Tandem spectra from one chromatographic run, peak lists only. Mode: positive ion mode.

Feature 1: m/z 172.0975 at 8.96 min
mass | Rel. Int. (%)
--- | ---
114.033 | 100
103.048 | 15

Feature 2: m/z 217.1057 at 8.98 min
mass | Rel. Int. (%)
--- | ---
217.104 | 100
158.081 | 29
145.073 | 14
183.107 | 11
134.071 | 11
199.098 | 11
174.121 | 10
186.108 | 10
133.930 | 10
177.110 | 9
194.955 | 8
96.892 | 8
172.094 | 6
107.081 | 5
201.099 | 4
199.051 | 3

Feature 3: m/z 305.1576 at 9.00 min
mass | Rel. Int. (%)
--- | ---
305.158 | 100
123.043 | 10
188.101 | 10
258.073 | 10
235.125 | 9
237.132 | 9
220.146 | 8
303.189 | 8
237.160 | 7
269.869 | 6
302.791 | 5
303.137 | 5
249.132 | 3

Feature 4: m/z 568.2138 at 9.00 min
mass | Rel. Int. (%)
--- | ---
337.102 | 100
254.099 | 23
338.107 | 21
233.081 | 18
172.087 | 17
335.085 | 15
158.966 | 15
357.153 | 14
261.107 | 14
360.184 | 13
297.171 | 12
255.148 | 12
566.522 | 11
124.084 | 11
566.330 | 11
172.203 | 11
206.143 | 11
473.752 | 11
338.950 | 10
261.154 | 10
89.057 | 10
249.141 | 10
565.341 | 10
178.150 | 10
394.972 | 10
320.870 | 10
441.293 | 10
115.123 | 9
369.152 | 9
411.358 | 9
469.362 | 9
233.181 | 9
336.105 | 9
564.807 | 9
260.894 | 9
551.435 | 9

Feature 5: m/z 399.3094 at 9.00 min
mass | Rel. Int. (%)
--- | ---
399.308 | 100
190.907 | 22
254.067 | 19
254.105 | 18
241.203 | 17
156.139 | 15
191.085 | 15
296.292 | 15
337.115 | 15
336.925 | 14
203.046 | 13
270.977 | 13
357.270 | 13
184.889 | 13
230.982 | 13
397.308 | 13
284.817 | 12
371.187 | 12
192.167 | 12
198.116 | 12
360.316 | 12
318.194 | 11
370.215 | 11
397.350 | 11
100.069 | 11
270.088 | 11
187.061 | 10
255.101 | 10
327.187 | 10
228.992 | 10
231.741 | 10
310.983 | 10
268.114 | 10
362.880 | 10
341.139 | 9
397.172 | 9

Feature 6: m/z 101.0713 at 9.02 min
mass | Rel. Int. (%)
--- | ---
101.071 | 100
82.938 | 35
85.081 | 31
85.026 | 11

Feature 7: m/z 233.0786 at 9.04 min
mass | Rel. Int. (%)
--- | ---
233.080 | 100
158.082 | 41
112.076 | 34
87.043 | 33
173.097 | 32
156.994 | 25
190.906 | 20
111.055 | 20
192.125 | 19
167.048 | 19
107.967 | 18
163.119 | 18
188.085 | 16
86.095 | 15
172.095 | 15
216.144 | 15
163.147 | 15
231.127 | 15
174.102 | 14
215.058 | 14
205.117 | 14
208.907 | 14
214.155 | 5
190.997 | 3

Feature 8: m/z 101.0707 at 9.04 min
mass | Rel. Int. (%)
--- | ---
101.072 | 100
91.775 | 24

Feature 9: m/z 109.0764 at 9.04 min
mass | Rel. Int. (%)
--- | ---
109.075 | 100
98.952 | 15

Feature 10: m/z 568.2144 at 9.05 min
mass | Rel. Int. (%)
--- | ---
337.106 | 100
365.135 | 28
338.109 | 19
254.099 | 17
513.428 | 14
319.195 | 14
103.074 | 13
378.825 | 13
173.102 | 13
261.113 | 12
322.218 | 12
566.512 | 12
320.194 | 12
189.098 | 12
251.116 | 11
284.814 | 11
352.804 | 11
381.143 | 11
521.773 | 11
335.212 | 11
442.310 | 11
175.035 | 10
252.119 | 10
262.963 | 10
499.060 | 10
144.114 | 10
281.054 | 10
331.187 | 10
339.254 | 10
403.728 | 10
224.078 | 10
225.112 | 10
371.118 | 10
565.444 | 10
172.099 | 9
255.101 | 9

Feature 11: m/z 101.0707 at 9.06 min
mass | Rel. Int. (%)
--- | ---
101.069 | 100
98.005 | 5

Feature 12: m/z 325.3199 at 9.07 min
mass | Rel. Int. (%)
--- | ---
325.324 | 100
158.964 | 77
157.104 | 46
284.826 | 43
228.180 | 41
323.139 | 40
89.062 | 39
285.132 | 39
172.091 | 37
265.251 | 36
310.103 | 35
323.184 | 35
259.099 | 34
323.304 | 33
90.975 | 32
214.088 | 29
264.167 | 29
267.122 | 29
186.873 | 28
323.247 | 28
137.134 | 28
254.140 | 28
184.887 | 27
205.119 | 27
195.052 | 25
283.325 | 24
171.961 | 20
92.057 | 17
283.952 | 9
285.280 | 7

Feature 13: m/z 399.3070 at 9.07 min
mass | Rel. Int. (%)
--- | ---
399.307 | 100
157.007 | 25
397.295 | 23
254.248 | 22
284.817 | 21
179.975 | 21
189.131 | 20
381.217 | 20
338.101 | 20
356.173 | 19
255.060 | 18
135.007 | 18
174.129 | 18
373.201 | 18
397.326 | 17
105.033 | 17
152.076 | 17
236.964 | 17
285.844 | 17
323.157 | 17
380.317 | 17
233.081 | 16
255.111 | 16
176.181 | 15
379.309 | 15
261.113 | 15
276.117 | 14
345.290 | 14
254.105 | 14
296.301 | 13
397.354 | 13
339.345 | 11
396.380 | 11
205.031 | 10
208.069 | 10
268.163 | 10

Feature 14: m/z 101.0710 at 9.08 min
mass | Rel. Int. (%)
--- | ---
101.071 | 100
101.109 | 41
100.946 | 20

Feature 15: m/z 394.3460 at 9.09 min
mass | Rel. Int. (%)
--- | ---
394.345 | 100
392.364 | 16
195.125 | 14
277.274 | 9
322.282 | 9
346.799 | 9
123.118 | 9
148.944 | 9
210.185 | 8
287.312 | 8
90.976 | 8
349.195 | 8
351.394 | 8
80.942 | 7
199.147 | 7
245.125 | 7
348.207 | 7
212.077 | 7
322.251 | 7
177.169 | 7
132.986 | 6
349.351 | 6
226.956 | 6
379.394 | 6
333.198 | 6
348.819 | 6
244.842 | 6
254.102 | 6
379.321 | 5
299.190 | 5
213.033 | 5
205.196 | 5
234.905 | 5
376.221 | 5
204.059 | 5
211.221 | 5

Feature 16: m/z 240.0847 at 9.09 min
mass | Rel. Int. (%)
--- | ---
240.087 | 100
172.099 | 85
163.075 | 52
136.078 | 46
182.096 | 36
105.032 | 36
131.145 | 36
158.167 | 33
87.046 | 30
158.080 | 30
173.086 | 25
171.054 | 25
180.076 | 24
159.086 | 23
179.083 | 23
181.059 | 23
200.237 | 19
112.086 | 18
88.052 | 18
144.050 | 17
198.219 | 17
142.811 | 13

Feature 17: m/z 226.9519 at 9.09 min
mass | Rel. Int. (%)
--- | ---
158.963 | 100
209.157 | 76
83.090 | 74
114.090 | 63
158.087 | 62
183.182 | 55
90.978 | 53
161.968 | 52
163.126 | 50
183.104 | 50
149.066 | 46
150.131 | 46
225.103 | 45
145.951 | 44
128.118 | 42
210.092 | 42
131.085 | 18
130.120 | 15

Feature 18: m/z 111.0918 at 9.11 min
mass | Rel. Int. (%)
--- | ---
111.091 | 100
102.033 | 11

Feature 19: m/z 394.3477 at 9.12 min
mass | Rel. Int. (%)
--- | ---
394.347 | 100
203.140 | 24
392.370 | 23
337.115 | 21
112.111 | 20
392.218 | 19
218.128 | 19
252.963 | 18
155.124 | 18
375.346 | 17
377.332 | 17
378.342 | 16
250.222 | 16
323.253 | 16
360.902 | 16
192.076 | 15
379.317 | 15
195.122 | 15
319.874 | 15
322.250 | 15
375.297 | 15
149.027 | 15
263.160 | 15
335.205 | 15
392.022 | 15
354.813 | 14
142.022 | 13
191.768 | 13
158.961 | 13
231.037 | 13
346.318 | 13
377.732 | 13
189.057 | 13
241.203 | 13
254.102 | 13
105.064 | 12

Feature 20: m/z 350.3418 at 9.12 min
mass | Rel. Int. (%)
--- | ---
350.346 | 100
250.134 | 43
333.308 | 43
321.314 | 39
238.079 | 33
196.167 | 32
298.682 | 30
337.959 | 30
309.054 | 28
200.147 | 28
79.875 | 27
186.108 | 27
226.221 | 27
308.172 | 27
153.019 | 26
270.192 | 26
167.102 | 26
308.324 | 26
177.077 | 25
249.107 | 24
268.251 | 23
333.174 | 23
158.961 | 20
207.989 | 19
299.270 | 19
267.162 | 17
242.836 | 10
249.226 | 10
338.976 | 5
95.085 | 4

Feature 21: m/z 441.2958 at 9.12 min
mass | Rel. Int. (%)
--- | ---
441.298 | 100
439.371 | 34
350.340 | 34
301.119 | 33
334.307 | 32
107.983 | 31
359.185 | 31
115.112 | 30
376.330 | 29
184.886 | 28
333.116 | 28
438.510 | 28
417.239 | 27
256.959 | 27
284.824 | 27
315.162 | 27
410.372 | 27
240.993 | 25
260.955 | 25
324.113 | 25
170.992 | 24
192.898 | 24
167.050 | 24
217.084 | 24
269.040 | 24
399.219 | 24
393.094 | 23
212.092 | 22
210.078 | 22
352.808 | 22
270.088 | 21
286.740 | 21
129.104 | 20
162.911 | 20
219.177 | 20
319.814 | 20

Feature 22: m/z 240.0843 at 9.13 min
mass | Rel. Int. (%)
--- | ---
240.086 | 100
172.096 | 78
163.077 | 35
107.085 | 29
105.030 | 27
88.049 | 26
198.231 | 26
113.129 | 25
189.238 | 25
87.043 | 24
201.125 | 23
238.122 | 21
112.074 | 20
80.948 | 19
90.975 | 19
197.071 | 19
170.961 | 18
158.090 | 18
195.091 | 18
123.050 | 17
227.062 | 17
172.120 | 16
224.070 | 15
181.036 | 2

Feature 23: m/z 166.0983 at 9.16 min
mass | Rel. Int. (%)
--- | ---
166.100 | 100
124.087 | 77
148.084 | 32
125.083 | 15
149.073 | 12
108.077 | 8
148.109 | 7
84.041 | 7
126.088 | 6
95.056 | 6
124.164 | 2

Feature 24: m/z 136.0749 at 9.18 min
mass | Rel. Int. (%)
--- | ---
136.078 | 100
108.056 | 17
122.083 | 15
74.939 | 13
109.044 | 13

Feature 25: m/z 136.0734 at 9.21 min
mass | Rel. Int. (%)
--- | ---
109.092 | 100
122.963 | 48
113.120 | 8

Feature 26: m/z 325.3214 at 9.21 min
mass | Rel. Int. (%)
--- | ---
325.321 | 100
90.977 | 40
115.086 | 25
191.071 | 22
158.960 | 22
181.153 | 20
285.280 | 20
180.886 | 19
143.166 | 19
269.146 | 19
230.870 | 18
283.141 | 18
323.177 | 18
190.912 | 17
94.991 | 17
120.084 | 17
284.286 | 17
173.104 | 16
175.148 | 16
268.111 | 16
131.101 | 16
167.073 | 16
210.222 | 15
264.122 | 14
238.116 | 13
178.057 | 10
241.110 | 9
270.156 | 8
230.954 | 7
237.190 | 4

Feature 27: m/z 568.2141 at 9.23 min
mass | Rel. Int. (%)
--- | ---
337.102 | 100
338.101 | 24
172.097 | 22
254.102 | 22
339.103 | 16
545.869 | 16
226.100 | 15
466.801 | 15
485.346 | 14
560.397 | 14
283.268 | 13
514.337 | 13
125.002 | 13
253.152 | 13
265.069 | 13
414.230 | 13
131.069 | 12
228.108 | 12
233.091 | 11
195.118 | 11
194.078 | 11
412.799 | 11
335.164 | 11
428.020 | 11
339.323 | 10
427.230 | 10
526.383 | 10
241.218 | 10
261.106 | 10
500.019 | 10
566.447 | 10
389.321 | 10
565.453 | 10
307.274 | 10
373.238 | 10
362.962 | 9

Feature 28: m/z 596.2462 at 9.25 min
mass | Rel. Int. (%)
--- | ---
365.136 | 100
366.134 | 52
172.099 | 16
256.106 | 14
360.301 | 13
109.103 | 13
593.499 | 13
254.102 | 12
366.204 | 12
284.746 | 12
288.989 | 12
273.142 | 11
563.381 | 11
124.088 | 11
231.206 | 11
243.097 | 11
281.135 | 11
89.063 | 11
144.977 | 11
337.105 | 11
364.890 | 11
401.128 | 11
428.885 | 11
368.423 | 10
411.351 | 10
161.064 | 10
282.144 | 10
368.995 | 10
594.431 | 10
226.960 | 10
365.091 | 10
151.095 | 10
216.919 | 9
317.117 | 9
348.104 | 9
594.608 | 9

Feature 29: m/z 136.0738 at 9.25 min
mass | Rel. Int. (%)
--- | ---
136.075 | 100
118.971 | 40
94.066 | 32

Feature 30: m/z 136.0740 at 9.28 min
mass | Rel. Int. (%)
--- | ---
136.076 | 100
94.066 | 24
108.050 | 21
110.058 | 4

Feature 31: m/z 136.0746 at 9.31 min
mass | Rel. Int. (%)
--- | ---
112.076 | 100
117.962 | 97
131.070 | 75
96.080 | 65
119.062 | 62

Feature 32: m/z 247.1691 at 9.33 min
mass | Rel. Int. (%)
--- | ---
124.087 | 100
160.099 | 55
213.008 | 37
176.079 | 36
188.116 | 36
186.113 | 35
101.062 | 32
190.111 | 29
173.100 | 29
175.086 | 28
202.996 | 26
136.072 | 25
147.092 | 25
247.167 | 23
209.094 | 23
162.924 | 20
184.085 | 20
188.083 | 19
148.111 | 18
240.849 | 3

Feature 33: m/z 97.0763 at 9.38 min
mass | Rel. Int. (%)
--- | ---
97.078 | 100
78.099 | 8

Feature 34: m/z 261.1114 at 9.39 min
mass | Rel. Int. (%)
--- | ---
219.085 | 100
160.081 | 75
257.903 | 70
243.124 | 65
111.055 | 62
179.157 | 62
217.139 | 59
220.861 | 59
187.015 | 58
184.100 | 55
87.042 | 51
152.110 | 46
135.004 | 38
172.101 | 38
177.090 | 36
219.136 | 36
169.081 | 33
202.089 | 33
80.946 | 31

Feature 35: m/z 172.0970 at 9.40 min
mass | Rel. Int. (%)
--- | ---
172.100 | 100
128.048 | 37
155.117 | 31
154.130 | 25
155.077 | 22

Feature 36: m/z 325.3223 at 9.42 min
mass | Rel. Int. (%)
--- | ---
325.324 | 100
158.965 | 41
229.113 | 21
196.864 | 21
323.180 | 19
310.146 | 19
117.074 | 17
121.075 | 17
282.837 | 17
90.974 | 16
120.987 | 16
280.219 | 16
129.101 | 16
142.161 | 16
269.291 | 15
156.945 | 15
189.008 | 15
177.093 | 15
202.879 | 14
283.185 | 14
189.027 | 14
278.099 | 13
227.214 | 12
259.086 | 12
265.125 | 12
259.128 | 12
187.048 | 12
245.979 | 11
97.104 | 11
286.282 | 11
187.178 | 10
148.089 | 9
117.152 | 5
251.217 | 4

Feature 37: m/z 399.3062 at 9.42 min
mass | Rel. Int. (%)
--- | ---
399.307 | 100
177.045 | 14
291.252 | 13
176.092 | 12
261.155 | 12
229.197 | 12
90.979 | 12
163.152 | 11
162.997 | 10
357.139 | 10
359.195 | 10
179.075 | 10
226.116 | 10
278.143 | 10
397.287 | 10
184.887 | 10
267.158 | 9
360.309 | 9
167.058 | 9
253.083 | 9
177.021 | 8
254.090 | 8
329.251 | 8
284.260 | 8
292.294 | 8
363.319 | 7
361.163 | 7
380.329 | 7
322.165 | 6
395.391 | 6
397.327 | 6
397.481 | 6
109.101 | 6
313.833 | 6
223.098 | 5
241.037 | 5

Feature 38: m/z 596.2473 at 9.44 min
mass | Rel. Int. (%)
--- | ---
365.139 | 100
366.139 | 24
254.107 | 23
141.095 | 17
430.192 | 17
570.384 | 14
575.480 | 13
530.261 | 13
367.155 | 13
253.118 | 12
261.108 | 12
353.182 | 12
365.225 | 12
301.279 | 11
327.059 | 11
593.830 | 11
365.088 | 11
533.456 | 11
576.549 | 11
226.944 | 11
269.240 | 11
455.350 | 11
172.071 | 10
337.096 | 10
254.138 | 10
420.760 | 10
594.520 | 10
244.137 | 10
321.873 | 10
430.927 | 10
570.716 | 10
172.097 | 10
218.916 | 10
429.805 | 9
90.977 | 9
578.456 | 9

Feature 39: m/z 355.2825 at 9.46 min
mass | Rel. Int. (%)
--- | ---
355.284 | 100
353.354 | 16
311.229 | 12
205.077 | 10
97.102 | 10
327.184 | 10
216.917 | 9
226.954 | 9
309.285 | 9
317.333 | 9
321.320 | 9
178.092 | 9
217.084 | 9
218.914 | 9
213.130 | 8
287.019 | 8
323.115 | 8
337.272 | 8
353.066 | 8
191.099 | 8
259.218 | 8
139.000 | 7
203.052 | 7
288.993 | 7
231.061 | 7
184.889 | 7
272.154 | 7
337.196 | 7
310.339 | 7
212.089 | 7
317.199 | 7
125.132 | 6
279.168 | 6
140.995 | 6
292.036 | 6
325.377 | 6

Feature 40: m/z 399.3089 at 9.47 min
mass | Rel. Int. (%)
--- | ---
399.310 | 100
140.147 | 17
254.099 | 16
265.092 | 14
397.307 | 14
97.074 | 14
333.166 | 13
327.202 | 12
262.068 | 12
353.320 | 12
284.247 | 11
365.247 | 11
335.162 | 11
190.899 | 11
263.118 | 9
299.173 | 9
285.129 | 8
397.182 | 8
397.248 | 8
275.239 | 7
359.306 | 7
397.347 | 6
295.334 | 6
297.076 | 6
275.137 | 6
87.055 | 5
381.264 | 3
134.963 | 1

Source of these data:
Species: Homo sapiens
Mass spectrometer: maXis (Bruker Daltonics maXis series)
Preparation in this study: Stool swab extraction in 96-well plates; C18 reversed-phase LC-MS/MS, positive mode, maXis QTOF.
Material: human stool
Title: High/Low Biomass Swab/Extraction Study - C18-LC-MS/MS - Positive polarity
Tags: HighBiomass, LowBiomass
